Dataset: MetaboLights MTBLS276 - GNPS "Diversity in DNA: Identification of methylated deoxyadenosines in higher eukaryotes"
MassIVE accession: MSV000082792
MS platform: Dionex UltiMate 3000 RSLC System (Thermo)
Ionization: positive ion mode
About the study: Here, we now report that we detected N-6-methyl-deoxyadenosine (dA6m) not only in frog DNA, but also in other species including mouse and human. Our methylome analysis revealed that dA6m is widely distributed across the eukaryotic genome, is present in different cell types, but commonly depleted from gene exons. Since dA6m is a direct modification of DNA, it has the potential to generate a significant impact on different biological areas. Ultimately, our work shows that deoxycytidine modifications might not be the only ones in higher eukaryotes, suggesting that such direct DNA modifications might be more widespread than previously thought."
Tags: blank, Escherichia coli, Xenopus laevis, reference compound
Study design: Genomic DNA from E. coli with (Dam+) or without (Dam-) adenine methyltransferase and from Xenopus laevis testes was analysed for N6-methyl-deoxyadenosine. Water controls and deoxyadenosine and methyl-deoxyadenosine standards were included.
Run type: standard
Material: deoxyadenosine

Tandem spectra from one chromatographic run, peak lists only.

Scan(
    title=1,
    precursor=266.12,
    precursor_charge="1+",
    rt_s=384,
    peaks={59.0493: 10, 84.9597: 22, 89.0597: 11, 97.0650: 8, 101.0597: 13, 101.9500: 9, 109.0651: 10, 111.0439: 10, 113.0597: 10, 115.0753: 8, 121.1013: 11, 123.0806: 27, 133.0863: 12, 133.1014: 9, 137.0960: 9, 139.0755: 12, 142.9770: 13, 144.0634: 37, 150.0776: 13, 160.9876: 44, 178.0388: 29, 179.1056: 9, 185.0122: 9, 202.8958: 9, 203.0224: 20, 206.0339: 100, 207.0364: 22, 207.1012: 23, 209.1175: 33, 219.9834: 23, 220.9066: 29, 224.0446: 11, 225.1126: 8, 231.1383: 8, 249.1117: 12, 249.1484: 13}
)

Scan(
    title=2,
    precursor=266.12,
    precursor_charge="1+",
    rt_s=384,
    peaks={84.9596: 16, 89.0597: 15, 95.0854: 11, 101.0598: 15, 109.0646: 11, 111.0441: 15, 113.0595: 27, 121.1011: 14, 123.0806: 41, 133.0857: 10, 139.0752: 14, 142.9765: 12, 144.0631: 46, 150.0771: 10, 160.0281: 11, 160.9872: 52, 178.0393: 32, 178.9975: 11, 179.1057: 10, 188.0231: 12, 189.0909: 13, 189.1276: 12, 203.0228: 31, 203.1435: 11, 206.0337: 100, 207.0371: 10, 207.1018: 26, 209.0790: 14, 209.1177: 28, 219.9840: 42, 220.9071: 34, 221.1170: 13, 225.0461: 12, 231.1390: 11, 249.1111: 27, 249.1485: 12}
)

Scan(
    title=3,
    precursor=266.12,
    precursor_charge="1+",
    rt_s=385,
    peaks={84.9596: 13, 89.0596: 26, 95.0857: 8, 97.0646: 9, 111.0799: 9, 113.0597: 23, 115.0758: 8, 123.0803: 32, 125.0600: 9, 133.0863: 12, 133.1012: 8, 137.0958: 10, 144.0634: 41, 149.0970: 8, 159.1161: 7, 160.9874: 39, 169.0865: 9, 178.0390: 30, 179.0679: 11, 179.1066: 12, 185.0111: 8, 188.0231: 11, 200.0769: 8, 203.0225: 23, 206.0341: 100, 207.0372: 10, 207.1385: 8, 209.0793: 13, 209.1176: 25, 219.9843: 35, 220.9066: 25, 224.0439: 10, 226.0022: 11, 228.0154: 14, 231.1004: 8, 249.1118: 22}
)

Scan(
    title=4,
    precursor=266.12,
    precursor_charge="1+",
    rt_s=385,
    peaks={73.0284: 14, 84.9595: 14, 89.0597: 11, 101.0597: 10, 109.0647: 10, 109.1013: 10, 111.0442: 13, 113.0598: 29, 121.1014: 10, 123.0803: 34, 135.0806: 11, 137.0960: 8, 139.0752: 11, 142.9772: 9, 144.0634: 34, 150.0767: 11, 160.9870: 44, 161.0962: 9, 178.0390: 24, 178.9975: 10, 179.1056: 9, 193.0845: 13, 202.8952: 14, 203.0236: 12, 203.1433: 10, 206.0338: 100, 207.1012: 14, 209.0785: 14, 209.1176: 25, 219.9843: 33, 220.9062: 33, 221.1171: 10, 224.0455: 14, 226.0012: 9, 237.9944: 8, 249.1486: 14}
)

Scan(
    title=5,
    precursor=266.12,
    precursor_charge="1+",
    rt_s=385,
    peaks={73.0283: 10, 84.9598: 13, 89.0597: 23, 99.0439: 8, 101.0599: 24, 101.9499: 8, 111.0446: 10, 111.0802: 9, 113.0597: 29, 115.0756: 7, 121.1013: 11, 123.0806: 31, 142.9766: 20, 144.0636: 23, 160.9872: 44, 169.0478: 8, 169.0866: 10, 178.0388: 12, 179.0681: 9, 179.1054: 8, 193.0841: 9, 203.0228: 11, 206.0338: 100, 207.0375: 23, 207.1006: 20, 209.0796: 12, 209.1169: 27, 219.9834: 41, 220.9066: 29, 221.1174: 10, 224.0445: 19, 225.1124: 10, 231.1031: 8, 231.1373: 9, 237.9945: 9, 249.1485: 8}
)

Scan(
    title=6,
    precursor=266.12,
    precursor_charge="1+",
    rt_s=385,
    peaks={73.0284: 11, 84.9598: 9, 95.0854: 7, 97.0649: 12, 101.0599: 26, 111.0440: 10, 113.0596: 11, 115.0755: 7, 119.9600: 7, 121.1017: 13, 123.0808: 22, 141.0908: 7, 142.9767: 11, 144.0627: 41, 150.0776: 22, 160.9876: 34, 169.0475: 7, 178.0386: 24, 179.0674: 10, 189.0923: 10, 193.0845: 7, 202.8955: 11, 203.0216: 12, 206.0338: 100, 207.0372: 7, 207.1010: 10, 209.0788: 13, 209.1172: 11, 219.9843: 42, 220.9064: 13, 224.0443: 10, 226.0014: 11, 228.0158: 8, 231.1381: 8, 249.1115: 10, 249.1493: 12}
)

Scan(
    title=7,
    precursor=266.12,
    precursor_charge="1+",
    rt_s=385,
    peaks={73.0284: 8, 84.9600: 17, 89.0594: 24, 97.0649: 11, 101.0598: 29, 109.0652: 14, 109.1013: 9, 111.0805: 9, 113.0598: 15, 121.1014: 9, 123.0803: 32, 125.0960: 10, 133.0853: 9, 137.0960: 12, 142.9762: 9, 144.0632: 40, 160.9871: 52, 163.0742: 10, 177.1272: 11, 178.0383: 40, 179.0679: 11, 179.1066: 11, 185.0129: 12, 191.0669: 9, 202.8946: 9, 203.0222: 15, 206.0337: 100, 207.0367: 11, 209.0792: 13, 209.1177: 42, 219.9839: 44, 220.9063: 30, 221.1163: 9, 224.0439: 13, 249.1104: 16, 249.1494: 11}
)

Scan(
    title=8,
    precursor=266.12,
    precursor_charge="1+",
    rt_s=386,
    peaks={59.0492: 9, 73.0284: 12, 84.9595: 10, 89.0596: 14, 95.0857: 10, 97.0647: 16, 101.0597: 28, 111.0440: 15, 113.0597: 30, 121.1012: 12, 123.0424: 10, 123.0805: 35, 139.0749: 16, 142.9767: 25, 144.0634: 42, 160.9875: 52, 161.1321: 10, 178.0387: 37, 179.0672: 12, 179.1056: 13, 193.0846: 15, 203.0229: 25, 206.0340: 100, 207.0373: 13, 207.1012: 14, 209.0779: 13, 209.1177: 25, 219.9832: 35, 220.9058: 34, 221.1173: 16, 224.0449: 12, 226.0012: 12, 228.0153: 10, 231.1378: 9, 238.9165: 10, 249.1128: 25}
)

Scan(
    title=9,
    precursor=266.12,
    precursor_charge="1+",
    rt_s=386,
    peaks={73.0283: 12, 81.0700: 10, 84.9598: 12, 89.0596: 31, 95.0855: 10, 97.0650: 30, 99.0442: 14, 101.0600: 30, 111.0441: 10, 113.0601: 17, 115.0757: 12, 121.1013: 13, 123.0803: 32, 137.0963: 14, 139.0754: 16, 142.9767: 41, 144.0633: 45, 150.0774: 13, 160.9874: 45, 164.0501: 13, 165.0909: 10, 169.0862: 14, 178.0387: 27, 179.0685: 14, 179.1059: 17, 202.8960: 10, 203.0232: 29, 206.0336: 100, 207.1008: 28, 209.0784: 16, 209.1176: 39, 219.9845: 37, 220.9064: 36, 221.1170: 13, 228.0137: 11, 249.1483: 14}
)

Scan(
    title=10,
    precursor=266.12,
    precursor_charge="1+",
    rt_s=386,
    peaks={59.0494: 11, 84.9598: 12, 89.0597: 13, 95.0856: 10, 97.0650: 12, 99.0441: 11, 101.0597: 27, 101.9499: 10, 109.0651: 13, 111.0440: 14, 113.0595: 24, 115.0752: 10, 122.0810: 10, 123.0805: 29, 139.0756: 10, 144.0632: 41, 150.0778: 11, 160.9873: 54, 169.0863: 11, 178.0392: 25, 179.0674: 12, 188.0225: 9, 193.0846: 13, 202.8951: 10, 203.0229: 13, 206.0338: 100, 207.0361: 9, 207.1003: 12, 209.0789: 15, 209.1177: 12, 219.9837: 46, 220.9066: 27, 221.0359: 9, 225.1120: 10, 249.1125: 13, 249.1492: 27}
)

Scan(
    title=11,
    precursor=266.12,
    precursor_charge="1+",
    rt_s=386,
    peaks={84.9596: 13, 89.0597: 10, 97.0648: 12, 101.0597: 13, 109.0645: 9, 111.0442: 10, 111.0807: 9, 113.0597: 35, 115.0755: 12, 122.0811: 11, 123.0806: 37, 133.0863: 10, 139.0748: 11, 142.9767: 14, 144.0635: 39, 150.0776: 12, 160.9871: 48, 161.0974: 9, 165.0916: 11, 169.0858: 11, 178.0387: 27, 185.0117: 9, 198.0088: 9, 202.8949: 9, 203.0227: 16, 206.0337: 100, 207.1015: 12, 209.0787: 14, 209.1172: 28, 219.9847: 44, 220.9063: 27, 224.0454: 25, 231.1021: 9, 237.9947: 12, 243.0527: 9, 249.1119: 13}
)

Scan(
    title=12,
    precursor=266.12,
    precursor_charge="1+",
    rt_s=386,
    peaks={84.9597: 13, 89.0596: 25, 95.0855: 9, 97.0648: 8, 99.0441: 9, 101.0598: 23, 101.9498: 9, 109.0646: 14, 109.1011: 8, 113.0596: 10, 115.0756: 8, 121.1009: 10, 123.0800: 10, 133.0864: 8, 133.1004: 10, 139.0752: 11, 142.9763: 11, 144.0636: 29, 150.0771: 11, 160.9869: 58, 161.0956: 8, 178.0383: 21, 179.0682: 11, 179.1058: 9, 193.0841: 13, 203.0227: 12, 206.0338: 100, 209.0793: 11, 209.1171: 10, 219.9836: 46, 220.9067: 28, 224.0447: 8, 226.0020: 7, 237.9946: 14, 249.1121: 10, 249.1480: 9}
)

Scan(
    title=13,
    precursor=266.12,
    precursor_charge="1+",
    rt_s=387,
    peaks={84.9596: 7, 89.0596: 12, 93.0705: 7, 97.0652: 10, 101.0596: 8, 109.0649: 12, 113.0595: 25, 121.1012: 12, 122.0812: 10, 123.0805: 25, 133.0857: 10, 133.1010: 11, 139.0756: 10, 142.9767: 10, 144.0633: 48, 150.0779: 10, 160.9872: 33, 169.0862: 9, 178.0388: 14, 179.0682: 12, 179.1049: 9, 189.0911: 8, 193.0842: 9, 202.8953: 8, 203.0236: 23, 203.1071: 8, 206.0338: 100, 207.0368: 10, 209.0797: 20, 209.1169: 28, 219.9837: 34, 220.9068: 22, 226.0006: 11, 228.0159: 8, 237.9942: 12, 249.1489: 11}
)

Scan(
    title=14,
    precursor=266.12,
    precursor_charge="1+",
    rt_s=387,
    peaks={73.0283: 10, 89.0597: 9, 97.0648: 23, 99.0443: 9, 101.0598: 9, 101.9500: 9, 109.0649: 10, 111.0439: 12, 113.0596: 12, 122.0811: 10, 123.0805: 36, 137.0965: 8, 139.0748: 11, 142.9765: 11, 144.0632: 30, 150.0777: 11, 160.9871: 44, 163.1114: 9, 169.0856: 9, 178.0390: 9, 179.1074: 9, 188.0230: 9, 189.1277: 12, 193.0842: 9, 200.0764: 8, 203.0226: 11, 206.0340: 100, 207.1011: 12, 209.0792: 22, 219.9838: 40, 220.9066: 29, 221.1174: 9, 224.0451: 8, 226.0011: 20, 231.1039: 9, 249.1125: 11}
)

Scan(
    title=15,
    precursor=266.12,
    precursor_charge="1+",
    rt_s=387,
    peaks={84.9598: 17, 89.0596: 31, 97.0649: 13, 101.0598: 12, 101.9498: 9, 109.1010: 11, 111.0442: 12, 113.0600: 26, 122.0812: 32, 123.0805: 34, 137.0963: 12, 139.0745: 15, 142.9763: 28, 144.0632: 37, 149.0970: 9, 150.0779: 27, 160.9872: 50, 165.0906: 11, 169.0858: 15, 178.0390: 29, 179.0690: 10, 179.1052: 15, 193.0843: 12, 203.0237: 27, 206.0332: 100, 207.0370: 13, 207.1020: 9, 209.0790: 29, 209.1166: 13, 219.9844: 43, 220.9067: 30, 231.1011: 9, 237.9949: 10, 249.1115: 26, 249.1499: 10, 249.1851: 9}
)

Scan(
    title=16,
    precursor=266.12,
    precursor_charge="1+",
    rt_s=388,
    peaks={73.0284: 27, 84.9598: 24, 89.0596: 25, 97.0648: 15, 109.0646: 14, 111.0445: 13, 113.0598: 23, 121.1011: 10, 122.0812: 9, 123.0808: 15, 142.9768: 35, 144.0632: 46, 150.0778: 13, 159.1172: 9, 160.9871: 54, 165.0910: 9, 177.0909: 9, 178.0386: 40, 179.0682: 14, 179.1055: 14, 188.0226: 10, 193.0840: 15, 202.8969: 10, 203.0229: 13, 205.0841: 16, 206.0339: 100, 207.0372: 15, 207.1017: 16, 207.1385: 9, 209.0793: 11, 209.1173: 11, 219.9842: 41, 220.9061: 34, 224.0450: 14, 231.1388: 9, 249.1124: 13}
)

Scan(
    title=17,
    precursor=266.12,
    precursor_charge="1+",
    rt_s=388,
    peaks={73.0283: 11, 84.9597: 10, 89.0596: 24, 97.0647: 9, 101.9499: 9, 109.0648: 9, 111.0442: 9, 113.0598: 22, 121.1014: 10, 122.0816: 13, 123.0421: 10, 123.0803: 31, 139.0745: 22, 142.9768: 24, 144.0632: 30, 150.0777: 12, 160.9867: 41, 169.0860: 14, 175.1115: 10, 178.0395: 22, 178.9976: 10, 179.0673: 9, 179.1056: 12, 188.0238: 9, 193.0843: 28, 203.0234: 14, 205.0845: 10, 206.0339: 100, 207.1007: 23, 209.0793: 13, 209.1172: 12, 219.9841: 33, 220.9061: 33, 221.1174: 10, 249.1105: 10, 249.1482: 21}
)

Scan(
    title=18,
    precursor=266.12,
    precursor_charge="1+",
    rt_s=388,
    peaks={59.0494: 15, 73.0284: 14, 89.0597: 15, 99.0442: 14, 101.9498: 17, 113.0596: 33, 121.1011: 13, 121.9660: 36, 122.0811: 15, 123.0806: 41, 133.0859: 17, 139.0744: 16, 144.0631: 63, 149.0957: 13, 150.0777: 12, 160.9871: 50, 169.0858: 12, 178.0392: 15, 179.0677: 12, 179.1069: 15, 185.0122: 11, 193.0841: 36, 203.0223: 32, 205.0846: 14, 206.0335: 100, 207.0376: 12, 207.1008: 30, 209.0792: 14, 209.1175: 34, 219.9839: 41, 220.9069: 29, 221.1190: 11, 226.0005: 12, 231.1022: 10, 231.1392: 12, 249.1488: 10}
)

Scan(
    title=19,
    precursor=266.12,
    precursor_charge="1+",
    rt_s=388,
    peaks={59.0493: 12, 73.0284: 9, 84.9599: 13, 89.0600: 19, 95.0853: 9, 97.0650: 9, 109.1014: 9, 111.0439: 9, 113.0597: 13, 121.1016: 9, 121.9660: 43, 122.0811: 13, 123.0804: 29, 137.0959: 9, 142.9767: 11, 144.0630: 13, 150.0770: 11, 160.9873: 35, 163.0743: 9, 178.0392: 26, 179.0690: 10, 179.1071: 13, 193.0842: 30, 203.0227: 11, 203.1433: 10, 206.0335: 100, 207.0376: 11, 207.1006: 10, 209.0792: 22, 209.1177: 21, 219.9846: 33, 220.9066: 33, 228.0164: 10, 237.9945: 9, 244.0095: 10, 249.1115: 9}
)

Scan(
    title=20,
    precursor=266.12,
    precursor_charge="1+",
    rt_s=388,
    peaks={73.0285: 15, 84.9596: 11, 89.0598: 13, 95.0854: 12, 97.0648: 30, 101.9501: 12, 113.0599: 35, 121.9662: 57, 122.0817: 11, 123.0806: 45, 139.0752: 32, 142.9764: 15, 144.0633: 50, 149.0964: 12, 150.0778: 14, 159.1174: 11, 160.9872: 48, 161.0962: 11, 163.1116: 13, 165.0912: 12, 178.0394: 17, 179.1073: 17, 189.1274: 11, 193.0841: 43, 203.0231: 31, 206.0337: 100, 207.0376: 12, 207.1003: 17, 209.0786: 31, 209.1169: 29, 219.9845: 44, 220.9063: 40, 221.1172: 13, 224.0441: 17, 228.0164: 13, 231.1391: 14}
)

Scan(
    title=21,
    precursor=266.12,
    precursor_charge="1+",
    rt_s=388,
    peaks={59.0492: 27, 84.9597: 13, 97.0647: 15, 99.0439: 10, 109.0646: 12, 111.0438: 29, 111.0807: 11, 113.0598: 14, 121.9662: 79, 122.0811: 14, 123.0803: 41, 137.0966: 9, 139.0750: 26, 142.9769: 11, 144.0634: 42, 150.0776: 34, 160.9869: 47, 178.0383: 30, 179.0678: 11, 179.1061: 11, 189.0907: 11, 191.1067: 9, 193.0837: 29, 203.0231: 28, 206.0332: 100, 207.0376: 9, 207.1020: 16, 207.1378: 11, 209.0794: 12, 209.1175: 27, 219.9836: 30, 220.9062: 24, 225.9996: 10, 231.1015: 12, 237.9940: 13, 249.1119: 27}
)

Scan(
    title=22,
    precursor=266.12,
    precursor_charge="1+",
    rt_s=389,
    peaks={59.0494: 13, 73.0284: 11, 84.9597: 26, 89.0596: 29, 95.0854: 10, 97.0649: 13, 107.0856: 9, 111.0442: 9, 111.0805: 9, 113.0600: 13, 121.1009: 10, 121.9663: 81, 123.0807: 34, 135.0806: 10, 137.0964: 13, 139.0751: 10, 144.0632: 32, 150.0773: 13, 160.9875: 43, 169.0861: 25, 178.0391: 25, 189.1269: 9, 193.0842: 31, 203.0221: 9, 205.0843: 14, 206.0339: 100, 207.1013: 11, 207.1367: 9, 209.0786: 23, 209.1176: 14, 219.9834: 40, 220.9052: 12, 231.1385: 10, 244.0085: 30, 249.1120: 30, 249.1491: 9}
)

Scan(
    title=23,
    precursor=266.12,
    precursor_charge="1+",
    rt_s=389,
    peaks={59.0493: 12, 84.9596: 14, 97.0649: 13, 109.1012: 9, 111.0437: 8, 113.0597: 27, 115.0754: 9, 121.9665: 100, 122.0809: 11, 123.0806: 29, 133.0860: 11, 139.0749: 12, 144.0630: 42, 150.0779: 20, 160.9867: 31, 165.0914: 11, 169.0864: 10, 178.0389: 30, 179.1069: 22, 183.9817: 8, 191.1068: 9, 193.0847: 36, 202.8950: 9, 203.0233: 10, 205.0831: 11, 206.0333: 91, 207.1009: 25, 207.1385: 9, 209.1189: 12, 219.9840: 37, 220.9065: 22, 228.0170: 10, 237.9951: 10, 244.0091: 32, 249.1115: 23, 249.1491: 12}
)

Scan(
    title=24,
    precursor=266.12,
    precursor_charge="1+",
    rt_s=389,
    peaks={59.0493: 9, 84.9599: 8, 89.0597: 10, 97.0648: 11, 101.0598: 8, 103.9557: 10, 107.0855: 8, 109.0649: 10, 109.1013: 9, 111.0438: 16, 113.0594: 20, 121.1012: 9, 121.9663: 100, 123.0805: 38, 139.0751: 10, 142.9762: 9, 144.0634: 29, 150.0776: 10, 160.9871: 30, 161.1333: 8, 169.0862: 11, 178.0389: 19, 179.1067: 9, 193.0838: 26, 203.0223: 19, 205.0838: 8, 206.0333: 81, 207.1021: 8, 209.0793: 8, 209.1178: 8, 219.9843: 36, 220.9064: 21, 221.1169: 8, 226.0013: 11, 231.1386: 11, 244.0087: 27}
)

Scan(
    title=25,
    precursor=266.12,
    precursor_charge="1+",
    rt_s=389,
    peaks={59.0494: 15, 89.0596: 17, 97.0644: 8, 99.0441: 9, 103.9557: 9, 109.0650: 10, 109.1011: 17, 113.0597: 22, 121.1010: 8, 121.9662: 100, 122.0812: 8, 123.0805: 19, 139.0751: 21, 144.0635: 27, 151.0748: 8, 160.9873: 28, 169.0865: 8, 178.0388: 9, 179.1060: 20, 180.9953: 7, 183.9823: 8, 189.1267: 8, 193.0841: 29, 203.0231: 15, 205.0830: 7, 206.0340: 71, 207.0995: 8, 209.0794: 10, 209.1178: 17, 219.9828: 33, 220.9064: 25, 221.1163: 8, 228.0166: 8, 244.0091: 30, 249.1120: 18, 249.1492: 11}
)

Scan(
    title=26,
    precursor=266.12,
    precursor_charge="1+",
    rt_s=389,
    peaks={59.0494: 8, 73.0283: 8, 84.9598: 14, 99.0438: 6, 101.0596: 6, 103.9556: 8, 109.0650: 6, 113.0598: 7, 121.9663: 100, 122.0811: 7, 123.0804: 22, 133.0861: 8, 139.0753: 7, 142.9762: 6, 144.0636: 25, 160.9868: 25, 169.0861: 8, 178.0386: 18, 179.0680: 6, 179.1056: 7, 180.9950: 7, 183.9818: 7, 193.0844: 20, 203.0233: 16, 205.0842: 14, 206.0336: 56, 207.1006: 13, 209.1179: 7, 219.9841: 23, 220.1786: 6, 220.9065: 22, 221.1171: 6, 237.9959: 6, 244.0081: 16, 249.1127: 12, 249.1492: 6}
)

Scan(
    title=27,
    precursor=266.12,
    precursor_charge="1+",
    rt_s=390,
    peaks={84.9600: 13, 89.0597: 17, 101.0597: 9, 103.9554: 6, 109.0650: 9, 113.0598: 18, 121.1015: 7, 121.9662: 100, 123.0805: 32, 135.0806: 7, 137.0966: 6, 139.0749: 16, 144.0632: 33, 160.9872: 27, 163.1115: 15, 169.0868: 8, 178.0393: 7, 179.1066: 17, 180.9944: 16, 183.9826: 19, 193.0846: 24, 203.0220: 9, 203.1438: 6, 205.0841: 7, 206.0336: 64, 207.1019: 9, 207.1382: 6, 209.0796: 7, 209.1176: 9, 219.9838: 31, 220.9065: 16, 228.0150: 6, 237.9947: 6, 244.0090: 25, 249.1125: 13, 249.1476: 7}
)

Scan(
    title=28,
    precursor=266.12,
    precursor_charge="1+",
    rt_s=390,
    peaks={73.0282: 8, 84.9600: 15, 89.0598: 10, 97.0650: 8, 99.0442: 7, 113.0600: 19, 121.1009: 15, 121.9663: 100, 123.0804: 25, 139.0753: 20, 144.0628: 33, 150.0774: 8, 160.9872: 17, 161.0958: 6, 161.9743: 8, 178.0389: 16, 179.1069: 7, 183.9819: 19, 193.0833: 30, 202.8955: 8, 203.0238: 8, 203.1062: 8, 205.0831: 14, 206.0334: 71, 207.0361: 8, 209.0785: 6, 209.1173: 15, 219.9836: 29, 220.1778: 8, 220.9066: 19, 220.9928: 7, 228.0165: 8, 237.9952: 7, 244.0090: 23, 249.1125: 7, 249.1494: 20}
)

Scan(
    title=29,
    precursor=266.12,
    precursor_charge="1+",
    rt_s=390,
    peaks={59.0493: 7, 73.0283: 6, 89.0599: 13, 95.0852: 6, 103.9557: 7, 106.0863: 7, 109.1013: 6, 111.0441: 8, 121.9662: 100, 122.0813: 6, 123.0804: 23, 139.0756: 8, 142.9769: 6, 144.0630: 25, 150.0779: 13, 160.9868: 24, 169.0863: 6, 178.0394: 6, 179.1057: 8, 180.9947: 6, 183.9821: 14, 188.0236: 6, 193.0840: 25, 203.0234: 7, 205.0842: 13, 206.0339: 62, 207.0368: 8, 207.1012: 17, 209.1185: 7, 219.9831: 34, 220.9063: 20, 221.0338: 6, 226.0026: 7, 237.9954: 6, 244.0093: 22, 249.1491: 8}
)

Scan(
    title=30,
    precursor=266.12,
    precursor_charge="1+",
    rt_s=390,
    peaks={59.0493: 8, 73.0283: 7, 84.9595: 7, 88.0758: 7, 89.0597: 14, 97.0650: 8, 101.0597: 8, 106.0862: 19, 109.0647: 8, 111.0442: 7, 113.0600: 15, 121.1013: 7, 121.9663: 100, 123.0803: 22, 139.0753: 15, 144.0637: 17, 160.9870: 14, 169.0863: 8, 178.0391: 9, 179.1060: 9, 180.9944: 16, 183.9815: 12, 189.0913: 7, 193.0846: 30, 203.0227: 14, 205.0837: 7, 206.0332: 48, 207.0376: 9, 207.1004: 8, 209.0783: 8, 209.1172: 13, 219.9840: 33, 220.9073: 16, 237.9949: 8, 244.0093: 32, 249.1480: 16}
)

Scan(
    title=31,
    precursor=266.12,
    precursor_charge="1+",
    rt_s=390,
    peaks={59.0494: 13, 73.0286: 12, 84.9600: 7, 88.0756: 14, 97.0649: 14, 101.0598: 7, 103.9556: 7, 106.0866: 30, 107.0854: 7, 111.0443: 7, 113.0598: 8, 121.1013: 7, 121.9662: 100, 123.0804: 25, 137.0959: 7, 139.0757: 7, 144.0633: 26, 150.0775: 7, 153.0538: 7, 160.9872: 21, 161.9740: 7, 169.0862: 13, 178.0386: 8, 183.9819: 8, 193.0841: 23, 203.0225: 15, 203.1073: 7, 206.0338: 62, 207.0371: 7, 207.1012: 8, 209.1176: 17, 219.9841: 27, 220.1783: 8, 220.9064: 15, 244.0083: 20, 249.1490: 14}
)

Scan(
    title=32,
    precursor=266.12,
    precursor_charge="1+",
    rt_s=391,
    peaks={59.0495: 7, 84.9599: 20, 88.0757: 24, 89.0596: 16, 101.0598: 8, 103.9554: 12, 106.0864: 48, 109.0648: 9, 119.0859: 8, 121.1013: 7, 121.9663: 100, 122.0817: 8, 123.0808: 30, 125.0593: 7, 133.0862: 7, 139.0755: 9, 144.0632: 24, 150.0776: 6, 160.9871: 24, 161.9732: 7, 169.0861: 8, 179.1059: 9, 180.9950: 8, 183.9819: 9, 193.0836: 22, 205.1000: 7, 206.0337: 66, 207.0367: 8, 207.1012: 17, 209.1171: 15, 219.9831: 28, 220.1790: 8, 220.9057: 21, 228.0152: 8, 244.0082: 20, 249.1481: 17}
)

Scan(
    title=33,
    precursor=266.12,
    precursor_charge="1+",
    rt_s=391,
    peaks={59.0493: 11, 88.0757: 32, 89.0596: 9, 95.0856: 9, 97.0649: 10, 106.0863: 88, 109.0647: 8, 111.0439: 11, 113.0598: 10, 115.0756: 10, 121.1013: 9, 121.9663: 100, 123.0805: 29, 139.0756: 21, 142.9767: 8, 144.0634: 30, 150.0775: 9, 160.9869: 34, 169.0866: 10, 178.0390: 20, 179.1063: 27, 180.9953: 9, 193.0843: 24, 203.0227: 9, 205.0998: 20, 206.0336: 73, 207.0365: 8, 207.1005: 19, 209.0791: 9, 209.1178: 20, 219.9845: 35, 220.9063: 24, 228.0155: 10, 244.0090: 10, 249.1123: 11, 249.1484: 10}
)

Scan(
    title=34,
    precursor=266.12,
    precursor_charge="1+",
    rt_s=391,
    peaks={59.0493: 10, 84.9596: 9, 88.0758: 45, 89.0596: 20, 97.0650: 9, 99.0440: 8, 101.0597: 11, 101.9500: 10, 106.0863: 88, 111.0442: 10, 111.0805: 8, 121.9664: 100, 123.0417: 8, 123.0803: 33, 133.0860: 7, 139.0753: 22, 144.0629: 36, 150.0778: 11, 160.9872: 38, 161.0963: 8, 161.9747: 9, 178.0380: 11, 179.1055: 17, 183.9821: 9, 189.1270: 8, 193.0837: 22, 202.8959: 8, 203.0229: 21, 205.0993: 22, 206.0342: 69, 209.1171: 24, 219.9841: 23, 220.9067: 24, 221.1171: 9, 244.0093: 21, 249.1482: 22}
)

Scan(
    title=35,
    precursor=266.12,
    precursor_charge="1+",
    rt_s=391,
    peaks={59.0494: 9, 73.0282: 16, 88.0756: 47, 89.0597: 10, 97.0648: 8, 103.9556: 8, 106.0863: 100, 109.0649: 7, 111.0440: 8, 113.0596: 23, 121.1014: 7, 121.9663: 90, 123.0805: 25, 137.0958: 8, 139.0752: 18, 144.0634: 29, 145.1016: 9, 150.0775: 10, 160.9869: 28, 169.0861: 16, 178.0389: 9, 179.1063: 8, 183.9824: 10, 193.0834: 7, 203.0225: 9, 205.0997: 21, 206.0338: 69, 207.0364: 9, 209.0793: 8, 209.1167: 16, 219.9835: 32, 220.9064: 18, 231.1394: 7, 244.0086: 20, 249.1129: 10, 249.1489: 9}
)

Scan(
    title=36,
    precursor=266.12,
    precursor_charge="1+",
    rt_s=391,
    peaks={59.0494: 6, 73.0284: 8, 73.0646: 6, 88.0758: 60, 89.0597: 13, 97.0648: 8, 106.0863: 100, 109.0650: 6, 113.0597: 18, 121.1011: 7, 121.9660: 52, 123.0804: 21, 139.0750: 7, 144.0632: 26, 150.0778: 6, 160.9873: 22, 178.0392: 18, 178.9977: 6, 179.1064: 7, 188.0235: 6, 193.0840: 15, 202.8964: 7, 203.0228: 7, 205.0992: 20, 206.0334: 49, 207.1020: 13, 209.0790: 15, 219.9840: 28, 220.9064: 14, 221.1174: 7, 225.1122: 6, 225.9575: 7, 226.0023: 7, 244.0090: 8, 249.1115: 13, 249.1491: 21}
)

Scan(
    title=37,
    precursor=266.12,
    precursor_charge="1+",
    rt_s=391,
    peaks={73.0648: 5, 88.0758: 45, 89.0597: 5, 95.0855: 10, 106.0863: 100, 109.0649: 5, 113.0589: 9, 121.1012: 5, 121.9662: 31, 123.0421: 5, 123.0803: 17, 137.0960: 9, 139.0753: 6, 142.9766: 6, 144.0635: 18, 160.9870: 17, 169.0853: 5, 178.0381: 5, 179.0684: 5, 189.0913: 5, 193.0838: 11, 203.0227: 11, 205.0991: 17, 206.0335: 53, 207.1017: 10, 209.0790: 10, 209.1168: 13, 219.9850: 18, 220.9061: 10, 221.1175: 5, 224.0445: 4, 226.0009: 4, 228.0160: 5, 244.0090: 6, 249.1112: 5, 249.1485: 10}
)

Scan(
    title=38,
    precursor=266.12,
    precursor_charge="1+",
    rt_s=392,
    peaks={70.0651: 5, 73.0647: 6, 84.9598: 6, 88.0758: 50, 89.0597: 12, 99.0438: 10, 101.0598: 6, 106.0863: 100, 109.0648: 13, 113.0596: 11, 121.9663: 30, 123.0421: 6, 123.0805: 13, 139.0755: 6, 144.0634: 13, 150.0777: 10, 160.9870: 25, 169.0865: 10, 178.0391: 11, 193.0846: 14, 202.8953: 5, 203.0235: 6, 205.1000: 29, 206.0333: 39, 207.0356: 5, 207.1014: 6, 209.0789: 11, 209.1177: 6, 219.9842: 14, 220.9064: 11, 226.0019: 6, 228.0148: 5, 237.9947: 6, 244.0090: 5, 249.1110: 5, 249.1487: 6}
)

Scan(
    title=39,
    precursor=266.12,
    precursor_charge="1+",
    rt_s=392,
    peaks={73.0284: 4, 84.9597: 4, 88.0757: 48, 89.0594: 5, 97.0651: 4, 99.0438: 4, 106.0863: 100, 113.0599: 9, 121.1012: 4, 121.9659: 17, 123.0418: 4, 123.0805: 15, 133.0856: 4, 137.0962: 8, 139.0749: 4, 144.0638: 15, 149.0963: 3, 150.0773: 5, 160.9874: 13, 169.0862: 10, 178.0389: 10, 179.1064: 4, 185.0117: 4, 193.0839: 10, 203.1437: 4, 205.0995: 24, 206.0335: 30, 207.1013: 5, 209.0795: 4, 209.1175: 9, 219.9841: 12, 220.9064: 14, 226.0013: 4, 231.1380: 5, 249.1115: 5, 249.1486: 5}
)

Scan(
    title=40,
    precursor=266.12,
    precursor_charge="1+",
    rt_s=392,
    peaks={59.0493: 9, 73.0647: 5, 84.9597: 6, 88.0756: 53, 89.0596: 10, 97.0648: 5, 100.0755: 4, 101.0596: 8, 106.0863: 100, 109.0645: 4, 113.0597: 6, 115.0756: 4, 121.1013: 5, 121.9663: 16, 123.0420: 5, 123.0804: 13, 142.9768: 9, 144.0634: 14, 150.0778: 9, 160.9867: 19, 169.0867: 5, 178.0385: 10, 179.1059: 4, 193.0840: 5, 203.0227: 5, 205.0997: 27, 206.0337: 34, 207.0366: 4, 207.1019: 11, 209.0783: 4, 209.1182: 4, 219.9842: 14, 220.9060: 12, 248.1406: 5, 249.1111: 4, 249.1494: 5}
)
